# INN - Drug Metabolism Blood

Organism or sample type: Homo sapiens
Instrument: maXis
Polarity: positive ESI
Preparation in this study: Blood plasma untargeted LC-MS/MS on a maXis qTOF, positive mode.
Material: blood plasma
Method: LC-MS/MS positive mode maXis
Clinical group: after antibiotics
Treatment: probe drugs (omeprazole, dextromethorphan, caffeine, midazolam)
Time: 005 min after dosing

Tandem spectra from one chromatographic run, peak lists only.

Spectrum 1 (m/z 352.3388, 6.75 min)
75.0256 ... 224, 80.9449 ... 106, 87.0653 ... 118, 88.0621 ... 112, 123.0461 ... 103, 124.0905 ... 146, 126.0185 ... 109, 145.1072 ... 125, 153.0275 ... 115, 161.1347 ... 112, 165.0550 ... 137, 217.1981 ... 128, 230.1400 ... 93, 273.2609 ... 131, 301.2942 ... 187, 312.3218 ... 100, 329.2757 ... 193, 329.3295 ... 999, 330.3260 ... 243, 338.2534 ... 112, 350.1681 ... 121, 352.3424 ... 600

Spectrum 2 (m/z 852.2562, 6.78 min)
184.0731 ... 173, 228.9868 ... 180, 275.9729 ... 204, 297.0798 ... 239, 355.0728 ... 162, 356.0757 ... 353, 357.0720 ... 183, 359.0294 ... 259, 371.1037 ... 999, 372.0999 ... 245, 415.0402 ... 252, 429.0899 ... 308, 430.0986 ... 301, 431.0799 ... 190, 445.1204 ... 356, 449.1246 ... 169, 451.7348 ... 159, 452.8699 ... 152, 723.4883 ... 277, 782.5677 ... 391, 783.5689 ... 436, 850.2384 ... 166

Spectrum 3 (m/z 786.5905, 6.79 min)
146.9153 ... 57, 146.9827 ... 364, 159.0098 ... 62, 184.0728 ... 999, 251.9829 ... 57, 297.2974 ... 51, 355.0776 ... 51, 424.7867 ... 51, 577.5109 ... 189, 578.5089 ... 65, 599.4926 ... 87, 600.5085 ... 223, 605.3944 ... 57, 723.4912 ... 315, 724.5011 ... 271, 731.5060 ... 77, 782.5008 ... 52, 782.5641 ... 880, 783.1836 ... 57, 783.5737 ... 805, 784.1732 ... 58, 784.5723 ... 516

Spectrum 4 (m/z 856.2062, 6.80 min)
184.0693 ... 148, 195.0142 ... 151, 216.9266 ... 135, 223.0647 ... 269, 300.0637 ... 202, 301.0654 ... 209, 322.0145 ... 168, 355.0710 ... 225, 357.0661 ... 451, 358.0664 ... 390, 359.0267 ... 239, 361.0244 ... 168, 371.1008 ... 222, 372.0975 ... 232, 373.0969 ... 340, 430.0880 ... 273, 431.0845 ... 162, 447.1169 ... 212, 675.5138 ... 135, 819.0085 ... 155, 853.5438 ... 222, 856.2125 ... 999

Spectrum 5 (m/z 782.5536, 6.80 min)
112.0123 ... 89, 125.0004 ... 74, 146.9818 ... 295, 154.1374 ... 65, 179.1792 ... 69, 184.0717 ... 999, 229.1610 ... 62, 397.2353 ... 72, 398.9991 ... 71, 437.7118 ... 69, 562.4427 ... 63, 577.5135 ... 255, 599.3731 ... 60, 599.5038 ... 221, 600.5104 ... 230, 601.5129 ... 80, 723.4879 ... 628, 724.4963 ... 300, 725.4963 ... 137, 726.5344 ... 87, 780.5558 ... 62, 780.5965 ... 62

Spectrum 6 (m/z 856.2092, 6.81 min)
164.1558 ... 79, 195.8803 ... 101, 224.0703 ... 122, 225.0401 ... 66, 342.7781 ... 71, 345.0208 ... 69, 355.0654 ... 119, 356.0669 ... 140, 357.0636 ... 135, 358.0752 ... 93, 360.0313 ... 63, 361.0333 ... 117, 371.1037 ... 145, 373.0923 ... 66, 374.0967 ... 129, 416.0377 ... 71, 430.0929 ... 83, 431.0818 ... 63, 445.1197 ... 81, 447.1218 ... 69, 840.3340 ... 66, 856.2018 ... 999

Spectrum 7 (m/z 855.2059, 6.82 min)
116.0791 ... 98, 184.0758 ... 96, 224.0710 ... 110, 225.0693 ... 91, 298.0847 ... 117, 313.1147 ... 103, 355.0649 ... 615, 356.0675 ... 239, 358.0734 ... 98, 371.1005 ... 316, 372.0986 ... 173, 373.0919 ... 285, 430.1000 ... 122, 445.1257 ... 168, 447.1159 ... 211, 449.1069 ... 87, 504.1089 ... 140, 524.1219 ... 87, 529.2851 ... 110, 782.5638 ... 117, 783.5529 ... 117, 855.2022 ... 999

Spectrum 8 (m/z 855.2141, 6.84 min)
177.0305 ... 140, 184.0772 ... 274, 223.0637 ... 213, 281.0516 ... 264, 355.0690 ... 433, 356.0683 ... 280, 357.0660 ... 251, 371.0959 ... 420, 372.1043 ... 191, 429.0881 ... 134, 430.0812 ... 143, 445.1116 ... 130, 446.1096 ... 159, 504.3535 ... 181, 505.3497 ... 197, 675.5119 ... 127, 783.5766 ... 385, 784.5823 ... 216, 799.5162 ... 175, 852.2454 ... 156, 853.5228 ... 121, 855.2028 ... 999

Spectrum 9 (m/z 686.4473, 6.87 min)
190.8963 ... 81, 191.1008 ... 61, 191.9003 ... 58, 235.1233 ... 81, 236.9291 ... 89, 237.2238 ... 109, 242.8427 ... 104, 312.8790 ... 81, 330.8334 ... 84, 331.1067 ... 101, 370.3458 ... 86, 429.3915 ... 68, 504.0536 ... 91, 514.6107 ... 104, 521.2067 ... 61, 541.4778 ... 89, 567.2896 ... 101, 647.5159 ... 68, 682.5461 ... 76, 683.6210 ... 86, 684.3321 ... 74, 686.4386 ... 999

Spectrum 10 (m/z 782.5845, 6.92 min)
146.9834 ... 281, 184.0722 ... 999, 217.2282 ... 82, 240.9630 ... 87, 269.0080 ... 92, 320.8181 ... 82, 342.8757 ... 80, 344.0086 ... 77, 357.2399 ... 92, 369.2354 ... 80, 459.9735 ... 80, 503.0848 ... 80, 575.5322 ... 135, 577.5132 ... 496, 578.5154 ... 125, 599.4973 ... 645, 600.5002 ... 182, 723.4938 ... 847, 724.4769 ... 259, 725.4959 ... 110, 753.5401 ... 80, 780.5410 ... 431

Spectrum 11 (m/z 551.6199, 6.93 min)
158.9517 ... 51, 159.9665 ... 64, 190.8967 ... 54, 216.9285 ... 41, 282.2480 ... 87, 289.7548 ... 59, 298.3449 ... 169, 299.3564 ... 77, 307.1560 ... 97, 309.1730 ... 69, 311.8350 ... 61, 313.2013 ... 100, 315.1987 ... 125, 360.7634 ... 97, 386.7588 ... 64, 426.8028 ... 84, 464.7624 ... 72, 548.0513 ... 69, 548.4830 ... 66, 549.3945 ... 77, 551.6254 ... 999

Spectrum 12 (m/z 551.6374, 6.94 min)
134.0315 ... 75, 158.9641 ... 111, 190.9053 ... 52, 198.0288 ... 52, 217.0802 ... 41, 234.0809 ... 47, 293.1752 ... 47, 298.3500 ... 58, 315.2569 ... 50, 373.1512 ... 56, 377.2649 ... 38, 385.1667 ... 60, 437.2072 ... 87, 445.3842 ... 43, 455.8014 ... 38, 467.9597 ... 43, 498.4062 ... 44, 526.3235 ... 35, 527.2473 ... 50, 549.3407 ... 37, 549.4222 ... 46, 551.6307 ... 999

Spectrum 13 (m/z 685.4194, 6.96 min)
198.8508 ... 634, 208.9236 ... 853, 216.9177 ... 950, 217.0757 ... 975, 262.9206 ... 731, 291.1815 ... 780, 297.2596 ... 755, 300.8298 ... 999, 344.1266 ... 780, 346.9094 ... 877, 361.1401 ... 780, 364.8491 ... 609, 391.7452 ... 609, 445.9763 ... 609, 462.1260 ... 682, 519.2602 ... 707, 530.9782 ... 658, 541.2932 ... 682, 619.5728 ... 731, 665.4507 ... 682, 683.4244 ... 804, 683.6041 ... 634

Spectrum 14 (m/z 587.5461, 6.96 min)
80.9484 ... 315, 188.8948 ... 98, 190.9033 ... 181, 208.9128 ... 59, 254.8105 ... 101, 299.1352 ... 77, 319.1636 ... 83, 320.2391 ... 56, 358.7665 ... 71, 398.0033 ... 80, 417.0308 ... 95, 417.3535 ... 152, 454.1614 ... 54, 529.0569 ... 92, 562.9838 ... 83, 584.3828 ... 54, 585.3168 ... 54, 585.4827 ... 71, 585.5283 ... 187, 587.5541 ... 999

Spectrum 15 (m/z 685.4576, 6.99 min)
190.9009 ... 702, 226.9538 ... 624, 253.0986 ... 437, 317.2089 ... 999, 318.2132 ... 578, 320.2292 ... 390, 331.8499 ... 421, 347.3834 ... 328, 359.1950 ... 531, 415.0940 ... 328, 449.7415 ... 437, 451.0038 ... 312, 476.0272 ... 343, 526.7275 ... 531, 533.2917 ... 359, 618.0486 ... 375, 618.4727 ... 375, 647.3617 ... 702, 652.2386 ... 406, 682.4537 ... 328, 683.0588 ... 312, 683.3659 ... 359

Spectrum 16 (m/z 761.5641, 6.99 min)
184.0733 ... 999, 185.0784 ... 42

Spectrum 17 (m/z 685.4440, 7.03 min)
132.9866 ... 25, 158.9590 ... 34, 190.9020 ... 38, 226.9448 ... 28, 251.0995 ... 34, 253.1030 ... 25, 317.2100 ... 33, 354.8156 ... 35, 369.3552 ... 32, 380.7655 ... 26, 406.2191 ... 35, 430.6945 ... 42, 436.9622 ... 45, 481.2498 ... 25, 531.4350 ... 29, 549.4229 ... 34, 569.0317 ... 27, 613.7914 ... 36, 618.2817 ... 35, 639.4760 ... 34, 683.5351 ... 27, 685.4360 ... 999

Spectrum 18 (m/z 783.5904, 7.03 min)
80.9489 ... 78, 86.0990 ... 103, 124.0857 ... 86, 140.0679 ... 88, 146.9805 ... 999, 184.0714 ... 579, 184.8892 ... 66, 386.9689 ... 66, 409.2188 ... 64, 412.9567 ... 88, 467.2502 ... 68, 508.3607 ... 66, 541.1701 ... 78, 577.5252 ... 113, 578.5200 ... 76, 599.5009 ... 571, 600.5031 ... 374, 601.5027 ... 145, 723.4946 ... 621, 724.4882 ... 330, 780.5402 ... 123, 781.5221 ... 94

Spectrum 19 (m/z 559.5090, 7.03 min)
121.1314 ... 40, 148.0181 ... 62, 184.8906 ... 64, 207.2193 ... 72, 226.9582 ... 139, 279.0872 ... 59, 333.1932 ... 79, 334.9645 ... 77, 342.7689 ... 136, 388.8717 ... 67, 491.2634 ... 40, 500.9458 ... 87, 519.2557 ... 45, 526.3577 ... 64, 553.6782 ... 45, 557.4199 ... 50, 557.4846 ... 89, 559.5136 ... 999

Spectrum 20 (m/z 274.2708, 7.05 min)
273.0970 ... 318, 273.2687 ... 102, 274.1006 ... 50, 274.1857 ... 73, 274.2293 ... 102, 274.2734 ... 999

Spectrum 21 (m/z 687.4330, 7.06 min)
247.1680 ... 45, 255.9366 ... 32, 288.9675 ... 52, 307.1129 ... 44, 311.3004 ... 44, 317.1893 ... 34, 319.2298 ... 50, 356.9814 ... 49, 381.3106 ... 37, 382.0175 ... 34, 389.2537 ... 40, 449.3498 ... 34, 476.9289 ... 42, 512.9806 ... 43, 519.9781 ... 35, 521.2747 ... 39, 643.0494 ... 34, 651.2463 ... 44, 685.3150 ... 50, 685.4363 ... 999, 685.5627 ... 108, 687.4292 ... 125

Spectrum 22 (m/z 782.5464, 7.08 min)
139.9811 ... 105, 146.9809 ... 477, 158.9633 ... 166, 164.9936 ... 115, 184.0473 ... 108, 184.0722 ... 623, 325.1695 ... 122, 345.1577 ... 102, 361.2679 ... 108, 402.7076 ... 108, 576.5867 ... 108, 577.5166 ... 440, 599.5039 ... 999, 600.5093 ... 196, 601.5165 ... 206, 630.0575 ... 102, 696.7282 ... 105, 723.4930 ... 907, 724.4948 ... 555, 725.5108 ... 244, 780.5144 ... 108, 780.5945 ... 125

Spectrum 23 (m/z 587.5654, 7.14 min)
82.9441 ... 577, 89.0602 ... 999, 206.8926 ... 866, 258.8193 ... 843, 281.9049 ... 843, 283.1282 ... 733, 299.1335 ... 666, 317.7484 ... 733, 322.8495 ... 622, 364.7866 ... 533, 374.9850 ... 644, 445.2210 ... 488, 445.3178 ... 555, 532.4897 ... 733, 539.9668 ... 666, 565.9772 ... 799, 573.3842 ... 555, 581.1273 ... 799, 585.3455 ... 488, 585.4575 ... 932

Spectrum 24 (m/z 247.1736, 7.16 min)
80.9487 ... 81, 124.0872 ... 999, 125.0899 ... 221, 148.0862 ... 56, 165.1140 ... 127, 189.1131 ... 52, 230.1388 ... 37

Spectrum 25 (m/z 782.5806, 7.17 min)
124.0893 ... 34, 137.1350 ... 45, 146.9807 ... 115, 184.0733 ... 363, 216.2155 ... 44, 263.1311 ... 37, 312.9682 ... 38, 349.0952 ... 36, 365.1805 ... 36, 415.2245 ... 72, 445.2855 ... 31, 453.1585 ... 35, 577.5157 ... 109, 599.5096 ... 189, 600.5026 ... 143, 601.5096 ... 67, 670.6373 ... 39, 683.5938 ... 32, 723.4880 ... 327, 724.4886 ... 179, 728.0355 ... 37, 782.5707 ... 999

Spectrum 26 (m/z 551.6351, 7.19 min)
217.0419 ... 43, 217.9333 ... 73, 250.2560 ... 61, 282.2794 ... 59, 283.2582 ... 50, 298.3459 ... 387, 299.3434 ... 78, 306.1418 ... 168, 310.3340 ... 71, 329.1798 ... 76, 342.7836 ... 113, 344.2303 ... 66, 386.0916 ... 45, 489.2036 ... 73, 548.7454 ... 50, 549.4548 ... 90, 551.6348 ... 999

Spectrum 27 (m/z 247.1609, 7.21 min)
80.9464 ... 106, 124.0870 ... 999, 125.0904 ... 174, 163.9646 ... 49, 165.1142 ... 88, 181.9725 ... 59, 189.1173 ... 39, 202.0954 ... 59, 206.1337 ... 165, 237.9044 ... 42, 247.1616 ... 135

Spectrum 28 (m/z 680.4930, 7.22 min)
82.9429 ... 871, 190.9268 ... 615, 203.0366 ... 666, 216.9228 ... 819, 241.0045 ... 999, 317.2127 ... 666, 370.3559 ... 589, 373.2713 ... 640, 440.9946 ... 871, 441.2233 ... 845, 488.9780 ... 794, 496.2633 ... 615, 514.8275 ... 563, 614.9808 ... 563, 619.5913 ... 948, 620.4395 ... 589, 651.3745 ... 845, 663.0610 ... 538, 663.1564 ... 768, 664.4585 ... 819, 665.4525 ... 768, 675.9993 ... 794

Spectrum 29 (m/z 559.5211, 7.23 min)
80.9453 ... 50, 136.9804 ... 84, 166.9717 ... 67, 175.0301 ... 78, 218.9267 ... 92, 220.8475 ... 59, 298.3465 ... 95, 313.9415 ... 100, 320.8549 ... 67, 323.9594 ... 100, 352.7988 ... 70, 517.1299 ... 92, 535.1586 ... 95, 535.7015 ... 50, 556.4735 ... 64, 557.1447 ... 56, 557.3408 ... 134, 557.4297 ... 75, 559.5213 ... 999

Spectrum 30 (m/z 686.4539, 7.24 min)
125.1303 ... 80, 195.0632 ... 68, 206.8951 ... 78, 226.9644 ... 66, 233.9176 ... 71, 250.2473 ... 71, 317.2075 ... 87, 330.8510 ... 153, 330.9540 ... 85, 391.2997 ... 82, 437.1896 ... 85, 470.7726 ... 75, 473.4207 ... 80, 490.9551 ... 87, 491.8529 ... 66, 529.0304 ... 73, 628.5690 ... 80, 642.9766 ... 78, 684.3150 ... 97, 684.4296 ... 73, 684.6254 ... 115, 686.4457 ... 999

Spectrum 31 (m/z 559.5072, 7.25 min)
198.8595 ... 479, 200.1084 ... 354, 223.8830 ... 729, 231.0228 ... 395, 254.8204 ... 354, 278.2548 ... 708, 310.2868 ... 833, 343.7762 ... 999, 392.8060 ... 791, 393.8956 ... 458, 436.9942 ... 666, 439.1886 ... 520, 500.9870 ... 416, 557.5684 ... 375

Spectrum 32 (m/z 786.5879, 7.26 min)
80.9450 ... 81, 87.1016 ... 77, 125.0834 ... 86, 146.9816 ... 259, 184.0744 ... 892, 201.1509 ... 98, 221.0785 ... 105, 294.8595 ... 81, 393.9282 ... 90, 489.3492 ... 73, 496.8345 ... 92, 577.5168 ... 197, 577.5557 ... 81, 599.5059 ... 250, 600.4974 ... 101, 723.4877 ... 453, 724.5070 ... 156, 725.4883 ... 105, 782.4520 ... 126, 782.5642 ... 999, 783.5686 ... 832, 784.5774 ... 479

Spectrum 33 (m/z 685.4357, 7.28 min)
222.8585 ... 40, 246.9256 ... 31, 281.8419 ... 33, 299.1403 ... 30, 317.2087 ... 37, 319.1024 ... 45, 325.8759 ... 30, 376.7822 ... 38, 390.8145 ... 50, 421.1577 ... 38, 437.1783 ... 34, 446.8686 ... 31, 466.9125 ... 38, 487.2564 ... 45, 515.9905 ... 42, 518.9418 ... 33, 521.1790 ... 42, 523.2747 ... 37, 571.4185 ... 39, 609.3795 ... 38, 625.3036 ... 35, 685.4391 ... 999

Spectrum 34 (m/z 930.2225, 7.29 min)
281.0434 ... 162, 342.0129 ... 157, 343.0121 ... 185, 355.0695 ... 527, 357.0608 ... 148, 357.0820 ... 222, 358.0622 ... 162, 359.2336 ... 157, 361.0325 ... 328, 371.1002 ... 490, 372.1019 ... 199, 373.1029 ... 583, 375.0874 ... 166, 429.0903 ... 166, 442.7932 ... 157, 445.1266 ... 277, 447.1458 ... 171, 493.7036 ... 162, 599.0115 ... 157, 760.5683 ... 259, 782.5699 ... 213, 930.2309 ... 999

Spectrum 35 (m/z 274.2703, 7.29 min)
88.0758 ... 853, 118.9640 ... 437, 206.8975 ... 645, 255.2618 ... 479, 256.2617 ... 999

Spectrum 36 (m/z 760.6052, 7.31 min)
184.0738 ... 999, 185.0731 ... 33, 459.9087 ... 25, 758.6039 ... 21

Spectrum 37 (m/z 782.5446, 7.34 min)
90.9745 ... 108, 146.9813 ... 999, 148.9618 ... 99, 184.0739 ... 696, 185.0723 ... 156, 207.9504 ... 108, 239.2406 ... 174, 304.7040 ... 96, 425.2316 ... 102, 467.2508 ... 201, 526.3297 ... 108, 577.5171 ... 381, 578.5264 ... 258, 597.4888 ... 165, 599.4988 ... 819, 600.5005 ... 195, 601.5069 ... 117, 623.1641 ... 102, 717.6313 ... 102, 723.4997 ... 384, 724.4979 ... 141, 780.5536 ... 144

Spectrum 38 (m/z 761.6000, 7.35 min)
86.0964 ... 20, 101.0709 ... 24, 125.0015 ... 22, 184.0738 ... 999, 185.0750 ... 94, 761.5955 ... 106

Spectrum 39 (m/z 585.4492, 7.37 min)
190.8944 ... 64, 209.9102 ... 43, 250.9253 ... 41, 251.8574 ... 71, 281.2917 ... 60, 282.2834 ... 118, 284.1249 ... 60, 293.9547 ... 30, 299.1461 ... 85, 310.3207 ... 41, 352.8995 ... 75, 360.8640 ... 38, 522.3464 ... 41, 542.4713 ... 34, 583.4786 ... 34, 585.4526 ... 999

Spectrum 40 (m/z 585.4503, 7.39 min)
82.9455 ... 124, 158.9636 ... 182, 170.9582 ... 93, 224.0380 ... 124, 240.1318 ... 67, 244.8444 ... 96, 254.0130 ... 64, 282.2756 ... 89, 299.1367 ... 112, 369.7958 ... 73, 388.8231 ... 67, 514.3592 ... 67, 537.5485 ... 54, 541.4589 ... 89, 582.2577 ... 77, 582.3586 ... 54, 583.2733 ... 51, 585.4508 ... 999

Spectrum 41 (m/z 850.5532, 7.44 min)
146.9843 ... 480, 174.9498 ... 111, 179.9777 ... 131, 184.0732 ... 197, 216.0241 ... 128, 216.9196 ... 152, 382.8849 ... 131, 412.8467 ... 131, 556.7540 ... 114, 577.5094 ... 173, 599.5074 ... 128, 644.6894 ... 107, 723.4869 ... 211, 724.4962 ... 162, 780.5305 ... 156, 782.5716 ... 999, 783.5630 ... 795, 784.5621 ... 128, 784.6066 ... 259, 786.9487 ... 111, 848.5275 ... 124, 850.5491 ... 429

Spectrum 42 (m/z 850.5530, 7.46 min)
134.9990 ... 73, 146.9825 ... 526, 184.0650 ... 79, 216.9232 ... 114, 226.9486 ... 164, 315.1873 ... 100, 324.9698 ... 73, 344.9290 ... 91, 378.8313 ... 112, 577.5120 ... 93, 578.9283 ... 73, 599.5099 ... 381, 600.5134 ... 102, 601.5079 ... 102, 723.4387 ... 108, 723.4976 ... 245, 724.4988 ... 137, 782.5650 ... 999, 783.5098 ... 106, 783.5715 ... 462, 784.5751 ... 238, 850.5539 ... 444

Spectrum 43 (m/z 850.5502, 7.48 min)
86.1002 ... 86, 87.0991 ... 55, 121.0988 ... 62, 146.9821 ... 347, 163.0171 ... 61, 200.9516 ... 91, 216.9216 ... 77, 226.9527 ... 73, 239.2347 ... 51, 441.2019 ... 68, 445.2583 ... 57, 577.5137 ... 207, 599.4995 ... 153, 600.5026 ... 218, 723.4919 ... 372, 724.5004 ... 211, 779.6165 ... 75, 781.5449 ... 77, 782.5662 ... 999, 783.5633 ... 413, 784.5628 ... 101, 850.5500 ... 605
